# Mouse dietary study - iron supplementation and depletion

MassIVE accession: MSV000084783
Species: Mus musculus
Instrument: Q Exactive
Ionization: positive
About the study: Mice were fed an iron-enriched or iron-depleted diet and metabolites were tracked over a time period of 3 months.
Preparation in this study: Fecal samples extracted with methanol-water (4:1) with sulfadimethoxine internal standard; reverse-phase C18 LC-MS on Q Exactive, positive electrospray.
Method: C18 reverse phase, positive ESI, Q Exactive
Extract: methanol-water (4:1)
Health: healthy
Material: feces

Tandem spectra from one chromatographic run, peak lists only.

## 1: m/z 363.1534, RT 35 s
90.9772,51; 158.9647,15; 162.0663,15; 188.0822,23; 204.0773,30; 206.0931,29; 222.0874,15; 224.1026,32; 232.0715,15; 242.1140,61; 248.1032,22; 266.1140,25; 268.0934,75; 284.1234,34; 292.0932,29; 302.1347,100; 310.1027,36; 320.1459,40; 328.1138,54; 345.1423,13; 346.1245,49; 363.1584,79

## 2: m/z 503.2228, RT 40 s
88.9229,1; 103.9282,1; 159.0282,4; 228.0595,1; 236.0895,11; 254.1000,9; 272.1106,51; 503.2217,100

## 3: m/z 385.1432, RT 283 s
124.0760,13; 138.0915,2; 180.1021,100; 303.1706,30

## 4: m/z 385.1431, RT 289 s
124.0760,13; 138.0915,2; 180.1022,100; 303.1707,26

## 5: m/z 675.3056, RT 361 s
120.0812,2; 122.0603,3; 166.0864,2; 179.0940,2; 180.1021,100; 204.0324,3; 303.1709,3; 305.1857,3; 311.3210,1; 345.1804,5; 383.1274,81; 470.2652,18

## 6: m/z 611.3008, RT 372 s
76.0353,2; 124.0431,38; 159.1176,3; 180.1021,24; 185.1312,3; 199.1482,4; 206.0850,10; 209.1327,9; 223.1471,4; 225.1647,3; 227.1438,8; 227.1795,5; 229.1596,4; 241.1957,4; 319.2421,25; 337.2526,47; 460.2890,100; 460.3541,5; 478.2987,37; 496.3085,22; 514.3203,7

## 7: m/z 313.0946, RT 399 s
84.9603,7; 90.9379,4; 119.0858,5; 166.1306,6; 220.9050,5; 248.9006,22; 255.8047,5; 266.9117,11; 267.1751,8; 313.0945,100

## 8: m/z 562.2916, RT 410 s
75.0270,64; 92.0536,21; 147.1174,5; 174.0953,13; 199.1493,8; 209.1327,11; 213.1636,10; 227.1438,8; 227.1801,8; 241.1958,5; 319.2433,21; 337.2534,36; 383.2957,7; 411.2881,10; 428.2985,100; 429.2998,70; 446.3095,25; 453.2585,6; 464.3219,7; 482.3477,41; 501.3567,5; 516.2328,12

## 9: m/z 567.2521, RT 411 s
90.9774,9; 133.0323,3; 158.9641,5; 340.9147,2; 346.1660,2; 407.2939,3; 425.3009,6; 431.2799,3; 451.2833,5; 453.2592,100; 469.2866,10; 487.2426,3; 487.3047,20; 521.1679,3; 521.2468,57; 549.8790,2

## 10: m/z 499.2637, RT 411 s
90.9773,32; 159.1173,1; 355.2621,1; 417.2390,3; 431.2771,35; 435.2489,1; 453.2592,100; 494.2874,1

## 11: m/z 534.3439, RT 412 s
248.1284,1; 326.2117,6; 344.2223,25; 362.2328,100; 393.2109,2; 411.2207,6; 429.2316,10; 447.2421,29; 465.2528,35; 483.2652,1; 488.2693,1; 493.2473,2; 511.2583,3; 534.3434,15

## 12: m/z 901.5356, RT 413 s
78.9890,2; 148.1002,2; 246.0044,2; 338.9050,2; 344.7018,2; 387.2184,3; 393.2104,3; 411.2205,18; 417.2330,4; 429.2317,39; 447.2421,90; 465.2529,100; 483.2657,4; 488.2690,5; 493.2474,3; 511.2555,4; 855.3858,3; 855.5308,47; 873.5316,3

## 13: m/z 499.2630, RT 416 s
75.0271,7; 79.0545,2; 90.9772,43; 120.9677,2; 158.9648,4; 226.9520,6; 308.7311,3; 390.7047,2; 417.2331,3; 431.2782,35; 453.2594,100

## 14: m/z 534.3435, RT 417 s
194.9352,2; 262.9235,4; 326.2117,5; 344.2222,23; 362.2330,100; 411.2213,2; 429.2318,6; 447.2428,18; 465.2532,31; 483.2639,7; 488.2700,1; 493.2468,2; 511.2552,3; 534.3438,20

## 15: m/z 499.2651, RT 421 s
75.0271,2; 78.9884,1; 90.9773,19; 109.1020,2; 158.9644,5; 165.1294,2; 226.9516,6; 290.1052,2; 311.3155,3; 431.2774,26; 453.2592,100

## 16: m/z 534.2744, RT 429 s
172.8522,2; 194.9364,2; 262.9226,6; 393.2086,3; 411.2204,12; 429.2313,23; 447.2420,54; 465.2528,100; 470.2633,2; 483.2629,23; 488.2679,2; 493.2455,11; 511.2589,20; 516.3330,2; 534.2706,3

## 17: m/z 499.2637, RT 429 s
77.9882,2; 85.8904,2; 90.9773,38; 158.9645,4; 226.9518,5; 431.2776,74; 453.2591,100

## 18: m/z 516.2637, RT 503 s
80.0144,1; 189.9866,1; 284.0197,2; 377.8229,2; 411.2245,4; 429.2323,35; 431.7309,2; 447.2424,100; 465.2531,76; 470.2589,3; 488.2671,4; 493.2472,7; 494.3141,2

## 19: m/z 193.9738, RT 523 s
104.1094,15; 111.9690,31; 118.1432,16; 130.0171,47; 135.0441,100; 152.9474,28; 170.9579,48; 170.9726,26

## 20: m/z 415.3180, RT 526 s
81.0705,17; 93.0705,10; 95.0861,28; 105.0704,10; 107.0861,15; 109.1018,17; 119.0859,100; 121.1018,13; 133.1015,12; 135.1172,16; 147.1171,16; 149.1324,18; 161.1327,29; 175.1487,19; 189.1640,10; 201.1641,18; 203.1797,11; 215.1795,26; 257.2271,11; 333.2421,10; 397.3095,9; 415.3118,68

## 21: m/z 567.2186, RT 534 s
90.9773,5; 113.8451,4; 418.3965,4; 437.2634,20; 453.2296,13; 471.2428,22; 481.2219,12; 499.2328,16; 517.2435,6; 521.2147,5; 522.3648,4; 539.2274,80; 567.2227,100

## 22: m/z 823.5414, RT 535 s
144.0921,1; 340.9073,2; 395.2276,7; 413.2370,46; 425.9745,2; 431.2483,76; 449.2579,100; 467.2687,15; 472.2755,4; 627.3937,4; 785.1135,2; 806.4799,2; 823.5399,50

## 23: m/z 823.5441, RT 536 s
155.1620,2; 207.0864,2; 257.1333,3; 395.2272,6; 413.2369,46; 431.2479,70; 449.2581,100; 462.6977,3; 467.2688,15; 472.2730,3; 494.8596,2; 779.5315,3; 823.5412,58

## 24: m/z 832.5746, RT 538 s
76.0654,1; 81.0707,2; 95.0862,3; 97.9009,1; 123.1170,1; 155.0109,3; 259.7892,1; 268.2645,4; 293.1470,1; 299.2584,100; 300.2631,2; 379.2248,7; 422.2667,22; 440.2777,32; 622.7429,2; 786.4451,2

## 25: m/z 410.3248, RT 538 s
95.0862,4; 107.0862,5; 109.1016,3; 121.1014,5; 135.1168,6; 147.1169,3; 149.1328,4; 161.1328,4; 163.1479,4; 175.1483,4; 195.1385,4; 215.1804,7; 221.1544,4; 229.1964,4; 247.1697,5; 275.2020,3; 321.2565,7; 339.2645,20; 355.2627,4; 357.2778,100; 375.2816,11; 410.3218,5

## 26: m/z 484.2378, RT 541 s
81.0703,2; 88.0400,5; 95.0865,2; 106.0506,3; 124.9377,7; 155.0110,2; 167.9799,27; 169.1743,1; 185.9911,3; 216.9847,1; 234.9964,3; 248.2828,1; 299.2588,11; 312.2555,2; 379.2256,2; 423.1887,100; 438.2676,15; 441.2006,2; 484.2417,44

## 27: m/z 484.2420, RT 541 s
75.0380,1; 88.0400,6; 95.0861,1; 106.0507,2; 124.9378,6; 142.9482,2; 155.0106,4; 167.9800,31; 185.9899,2; 216.9850,2; 234.9957,2; 281.9017,1; 299.2581,11; 379.2253,2; 423.1889,100; 438.2674,13; 441.1959,2; 484.2419,38

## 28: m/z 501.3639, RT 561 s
85.9248,1; 209.1879,1; 335.2581,2; 483.3451,100

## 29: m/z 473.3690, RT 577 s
109.1023,3; 126.0428,2; 200.9525,34; 429.9638,2; 473.3622,100

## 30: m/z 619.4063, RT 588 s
76.0437,2; 134.9909,2; 277.0892,32; 372.9372,2; 422.8800,2; 527.3572,18; 619.4028,100

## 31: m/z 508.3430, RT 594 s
81.0705,3; 83.0862,1; 88.0401,1; 95.0862,4; 97.1016,1; 107.0861,2; 109.1014,2; 121.1017,2; 123.1173,2; 142.0266,14; 147.1173,2; 149.0964,100; 149.1330,2; 155.0110,1; 161.1330,2; 165.0912,2; 189.1273,1; 291.2682,1; 336.3254,2; 367.3205,18; 427.3578,20; 508.3357,4

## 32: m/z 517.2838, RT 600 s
81.0706,3; 86.9991,2; 99.0350,3; 176.9927,48; 195.0027,17; 203.0673,4; 251.0292,34; 337.2715,53; 405.2486,3; 424.2961,5; 425.2428,14; 425.2983,5; 443.2530,4; 483.3389,3; 499.3402,92; 502.3239,7; 517.2873,100

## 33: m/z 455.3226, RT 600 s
81.0709,2; 107.0862,2; 109.1026,2; 115.0370,100; 363.2873,13; 437.3437,2

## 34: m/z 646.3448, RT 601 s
83.0930,3; 182.0418,2; 199.0224,2; 211.0696,12; 222.2511,2; 224.9917,2; 297.0930,2; 310.1000,2; 327.1046,3; 340.1114,5; 356.0923,5; 374.0998,6; 393.1984,2; 427.1687,2; 469.3645,10; 470.3698,36; 471.9570,3; 628.3395,4; 646.3480,100

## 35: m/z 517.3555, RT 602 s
121.1014,1; 158.9818,2; 176.9926,21; 195.0029,7; 251.0298,16; 321.2758,4; 337.2723,15; 373.3837,1; 425.2449,7; 425.2969,3; 443.2559,2; 484.3535,2; 499.2722,2; 499.3401,26; 517.3500,100

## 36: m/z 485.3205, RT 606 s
187.0369,70; 321.2768,100; 485.3175,86

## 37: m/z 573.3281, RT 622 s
81.0702,2; 95.0856,2; 107.0858,2; 120.9081,2; 120.9666,68; 133.1009,3; 158.0251,2; 161.1327,2; 164.0086,100; 205.0582,2; 230.0197,2; 242.0451,3; 265.7511,2; 267.0934,3; 292.1992,3; 301.0828,6; 447.0948,2; 529.3118,3; 532.3475,5; 539.5936,1; 573.3295,69

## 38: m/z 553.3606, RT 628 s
81.0695,1; 90.9762,1; 95.0850,1; 104.1059,3; 184.0733,4; 250.2514,2; 251.2546,2; 264.2682,1; 265.2705,1; 321.2763,2; 349.2115,14; 485.3605,100

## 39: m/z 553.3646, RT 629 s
81.0711,1; 86.0972,2; 90.9772,2; 95.0859,2; 104.1076,4; 105.1107,1; 184.0735,5; 185.0758,1; 224.1332,1; 250.2542,3; 251.2576,2; 264.2692,2; 265.2728,2; 311.3175,1; 321.2772,2; 349.2119,21; 449.1330,1; 485.3609,100; 525.3080,1

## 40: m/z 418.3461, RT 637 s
81.0706,3; 83.0862,2; 95.0862,5; 109.1018,4; 123.1177,3; 136.0520,8; 137.0600,21; 138.0679,11; 150.0679,13; 151.0756,30; 152.0833,4; 163.0759,3; 164.0837,2; 175.0757,3; 177.0913,34; 187.1118,2; 189.0914,2; 191.1068,12; 192.1135,2; 358.2875,2; 386.2823,7; 400.3341,100

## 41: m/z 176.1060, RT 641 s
82.0532,8; 93.0453,5; 94.0531,18; 95.0609,4; 96.0450,2; 108.0687,5; 109.0400,2; 120.0559,2; 134.0715,49; 135.0793,100; 136.0745,3; 136.0866,1; 149.0822,2; 153.0898,4; 161.0824,2; 176.1060,39

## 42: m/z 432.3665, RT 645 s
81.0706,1; 95.0862,2; 109.1017,2; 122.0730,1; 136.0885,2; 149.0962,2; 150.0677,16; 151.0755,54; 152.0835,6; 164.0834,17; 165.0912,33; 166.0946,3; 175.0756,3; 177.0911,2; 189.0912,3; 191.1069,20; 203.1067,2; 205.1225,6; 206.1264,1; 372.3028,1; 400.2971,5; 414.3496,100

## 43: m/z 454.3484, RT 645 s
95.0860,1; 172.0497,10; 174.0658,1; 186.0659,3; 190.0867,1; 202.1228,1; 213.0898,2; 291.2299,10; 305.2815,10; 439.3105,1; 454.3493,100

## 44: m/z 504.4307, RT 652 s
81.0705,1; 91.9201,1; 136.0890,1; 137.0960,1; 164.0833,15; 165.0913,34; 177.0905,1; 205.1226,6; 427.3589,2; 428.3655,100; 429.3631,1; 446.3763,6

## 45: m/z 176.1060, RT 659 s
82.0532,8; 93.0453,4; 94.0531,15; 95.0609,4; 96.0449,1; 108.0687,5; 109.0401,2; 120.0559,2; 134.0715,45; 135.0792,100; 136.0744,2; 136.0868,1; 149.0823,1; 153.0897,4; 161.0823,2; 176.1058,40

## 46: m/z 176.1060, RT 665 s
82.0532,8; 93.0453,4; 94.0531,16; 95.0609,4; 96.0450,1; 108.0686,5; 109.0400,2; 120.0559,2; 134.0715,46; 135.0792,100; 136.0744,2; 136.0868,1; 149.0823,1; 153.0897,4; 161.0822,2; 176.1058,40

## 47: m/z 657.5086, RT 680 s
81.9544,1; 91.9244,1; 115.0373,1; 195.0998,1; 235.1301,1; 317.2101,1; 445.3670,2; 483.3837,2; 485.3967,3; 517.3869,11; 527.1862,1; 540.4037,1; 557.4198,12; 565.4626,3; 583.4737,1; 657.5081,100

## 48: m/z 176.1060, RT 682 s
82.0532,6; 93.0453,4; 94.0531,14; 95.0609,3; 96.0449,1; 108.0687,4; 109.0400,2; 120.0559,1; 134.0714,43; 135.0792,100; 136.0744,2; 136.0867,1; 153.0897,4; 161.0823,1; 176.1058,42

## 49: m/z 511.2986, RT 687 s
104.9929,55; 383.2913,4; 443.3112,100; 470.3300,12

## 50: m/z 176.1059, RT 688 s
82.0532,6; 93.0453,4; 94.0531,15; 95.0609,3; 96.0450,1; 108.0687,4; 109.0400,2; 120.0560,1; 134.0715,44; 135.0792,100; 136.0744,2; 136.0868,1; 153.0898,4; 161.0823,2; 176.1059,41

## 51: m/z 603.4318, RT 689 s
77.9696,8; 81.0704,2; 89.9696,3; 95.0862,3; 103.9850,6; 116.9926,6; 121.1019,2; 131.0084,4; 145.0239,3; 173.0549,2; 174.0629,3; 187.0718,2; 213.0863,3; 227.1017,2; 253.1181,5; 267.1335,36; 281.1482,3; 323.1977,3; 324.2039,48; 325.2102,3; 585.4963,2; 603.4333,100

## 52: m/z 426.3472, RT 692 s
81.0705,4; 93.0705,1; 95.0862,11; 107.0854,1; 109.1017,2; 121.1015,2; 123.1172,2; 135.1172,1; 136.0887,3; 137.0965,2; 137.1324,4; 138.1363,1; 149.1328,1; 164.0834,25; 165.0913,100; 166.0948,5; 177.0911,2; 203.1070,2; 205.1227,9; 290.2246,2; 383.2966,1; 426.3496,78

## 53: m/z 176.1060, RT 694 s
82.0532,7; 93.0453,5; 94.0531,17; 95.0609,4; 96.0450,1; 108.0687,5; 109.0401,2; 120.0559,1; 134.0715,50; 135.0793,100; 136.0744,2; 136.0866,1; 153.0897,4; 161.0824,2; 176.1059,39

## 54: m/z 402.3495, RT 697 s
83.0861,3; 85.1017,1; 97.1018,2; 108.0575,1; 109.0652,1; 111.1173,1; 121.0651,2; 123.0444,1; 136.0522,17; 137.0600,38; 138.0678,28; 149.0600,2; 149.0961,2; 150.0677,11; 151.0757,1; 163.0755,6; 177.0913,56; 178.0970,1; 191.1067,4; 192.1142,3; 359.2960,1; 402.3497,100

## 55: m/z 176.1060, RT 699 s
82.0532,6; 93.0453,4; 94.0531,14; 95.0609,4; 96.0450,1; 108.0687,5; 109.0401,2; 120.0559,1; 134.0715,43; 135.0793,100; 136.0746,2; 136.0870,1; 153.0898,4; 161.0824,2; 176.1059,42

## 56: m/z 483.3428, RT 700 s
95.0864,2; 104.9928,19; 119.0084,68; 220.1611,4; 409.3058,5; 442.3392,3; 483.3428,100

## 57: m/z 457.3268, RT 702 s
85.0289,1; 104.9929,70; 119.0084,12; 184.8895,1; 252.8764,1; 397.3055,5; 457.3271,100

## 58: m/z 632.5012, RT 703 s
81.0705,2; 151.0752,2; 164.0710,4; 174.2079,1; 188.1084,2; 191.1074,1; 201.1166,1; 204.1028,7; 216.1402,2; 232.1332,17; 283.1205,2; 287.6860,1; 376.9699,1; 482.1249,1; 591.4538,1; 612.3461,2; 617.4766,10; 632.5017,100

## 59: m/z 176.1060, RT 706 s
82.0532,6; 93.0453,4; 94.0531,16; 95.0609,3; 96.0450,1; 108.0686,5; 109.0401,3; 120.0559,1; 134.0715,45; 135.0792,100; 136.0744,1; 136.0867,1; 153.0897,4; 161.0823,1; 176.1058,40

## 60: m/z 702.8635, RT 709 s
90.9773,40; 158.9643,54; 226.9518,100; 264.2687,2; 266.2779,1; 294.9388,7; 362.9265,16; 430.9146,5

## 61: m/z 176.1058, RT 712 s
82.0532,5; 93.0453,4; 94.0531,15; 95.0609,3; 96.0449,1; 108.0687,4; 109.0400,2; 120.0560,1; 134.0715,44; 135.0792,100; 136.0744,2; 136.0868,1; 153.0897,4; 161.0822,1; 176.1058,40

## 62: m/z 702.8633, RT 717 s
90.9773,38; 158.9644,54; 226.9518,100; 294.9398,6; 362.9266,17; 430.9149,4

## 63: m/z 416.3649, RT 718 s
95.0862,1; 107.0496,1; 122.0729,3; 123.0805,2; 135.0808,1; 137.0599,1; 138.0677,1; 150.0678,23; 151.0756,98; 152.0836,9; 163.0755,2; 164.0834,5; 165.0915,2; 177.0911,4; 191.1068,28; 205.1230,2; 373.3105,1; 416.3652,100
